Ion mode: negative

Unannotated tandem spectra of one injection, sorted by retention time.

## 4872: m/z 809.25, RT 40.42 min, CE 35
284.05 Th, 0.04 / 285.04 Th, 0.04 / 575.11 Th, 0.05 / 707.04 Th, 1.00 / 708.16 Th, 0.31 / 725.08 Th, 0.09

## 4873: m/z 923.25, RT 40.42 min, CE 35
572.94 Th, 0.10 / 702.97 Th, 0.12 / 724.10 Th, 0.12 / 741.28 Th, 0.59 / 742.31 Th, 0.09 / 759.34 Th, 0.30 /
760.38 Th, 0.11 / 809.13 Th, 1.00 / 810.01 Th, 0.15 / 819.06 Th, 0.09 / 831.27 Th, 0.08 / 843.31 Th, 0.07 /
854.66 Th, 0.18 / 855.47 Th, 0.08 / 865.42 Th, 0.12 / 875.51 Th, 0.41 / 877.03 Th, 0.55 / 878.16 Th, 0.25

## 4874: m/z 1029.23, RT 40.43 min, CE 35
809.07 Th, 1.00 / 819.74 Th, 0.03 / 865.93 Th, 0.05 / 967.07 Th, 0.05 / 981.10 Th, 0.11 / 982.54 Th, 0.14 /
1001.18 Th, 0.03

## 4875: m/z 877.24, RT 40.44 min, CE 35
668.09 Th, 0.08 / 709.99 Th, 0.15 / 711.06 Th, 0.08 / 727.28 Th, 0.11 / 727.90 Th, 0.86 / 728.89 Th, 0.38 /
729.95 Th, 0.05 / 809.11 Th, 0.67 / 810.12 Th, 0.10 / 828.75 Th, 1.00 / 829.70 Th, 0.38 / 830.83 Th, 0.56 /
831.90 Th, 0.06

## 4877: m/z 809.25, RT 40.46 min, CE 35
284.05 Th, 0.03 / 285.13 Th, 0.03 / 575.13 Th, 0.05 / 707.07 Th, 1.00 / 708.14 Th, 0.28 / 725.11 Th, 0.07

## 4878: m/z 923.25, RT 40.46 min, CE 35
598.34 Th, 0.06 / 724.24 Th, 0.11 / 740.92 Th, 0.12 / 759.38 Th, 0.61 / 760.22 Th, 0.24 / 809.07 Th, 1.00 /
810.10 Th, 0.13 / 830.52 Th, 0.06 / 831.51 Th, 0.07 / 853.11 Th, 0.07 / 862.87 Th, 0.04 / 866.26 Th, 0.06 /
874.11 Th, 0.06 / 875.12 Th, 0.15 / 876.84 Th, 0.56 / 879.32 Th, 0.08 / 886.21 Th, 0.05 / 903.16 Th, 0.06

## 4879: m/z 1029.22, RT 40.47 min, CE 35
809.10 Th, 1.00 / 981.89 Th, 0.05 / 982.59 Th, 0.07

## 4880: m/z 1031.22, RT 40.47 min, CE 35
809.09 Th, 0.93 / 810.10 Th, 1.00 / 811.22 Th, 0.06 / 984.07 Th, 0.04 / 985.01 Th, 0.05

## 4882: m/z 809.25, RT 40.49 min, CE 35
284.98 Th, 0.03 / 575.06 Th, 0.05 / 707.05 Th, 1.00 / 708.03 Th, 0.34 / 725.12 Th, 0.07 / 726.12 Th, 0.03

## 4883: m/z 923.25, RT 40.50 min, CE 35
597.27 Th, 0.05 / 714.26 Th, 0.03 / 741.03 Th, 0.09 / 759.29 Th, 1.00 / 760.43 Th, 0.37 / 761.40 Th, 0.21 /
789.17 Th, 0.04 / 809.05 Th, 0.82 / 809.75 Th, 0.09 / 810.65 Th, 0.09 / 830.88 Th, 0.09 / 875.98 Th, 0.10 /
877.04 Th, 0.33 / 898.72 Th, 0.03 / 899.65 Th, 0.03

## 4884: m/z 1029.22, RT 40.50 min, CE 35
809.20 Th, 1.00 / 982.44 Th, 0.05

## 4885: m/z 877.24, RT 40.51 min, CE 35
625.77 Th, 0.04 / 668.10 Th, 0.04 / 707.17 Th, 0.04 / 709.97 Th, 0.10 / 711.11 Th, 0.04 / 727.20 Th, 0.05 /
727.89 Th, 0.70 / 728.92 Th, 0.26 / 729.85 Th, 0.04 / 809.07 Th, 1.00 / 810.15 Th, 0.10 / 828.76 Th, 0.70 /
829.79 Th, 0.32 / 830.89 Th, 0.79 / 831.94 Th, 0.09
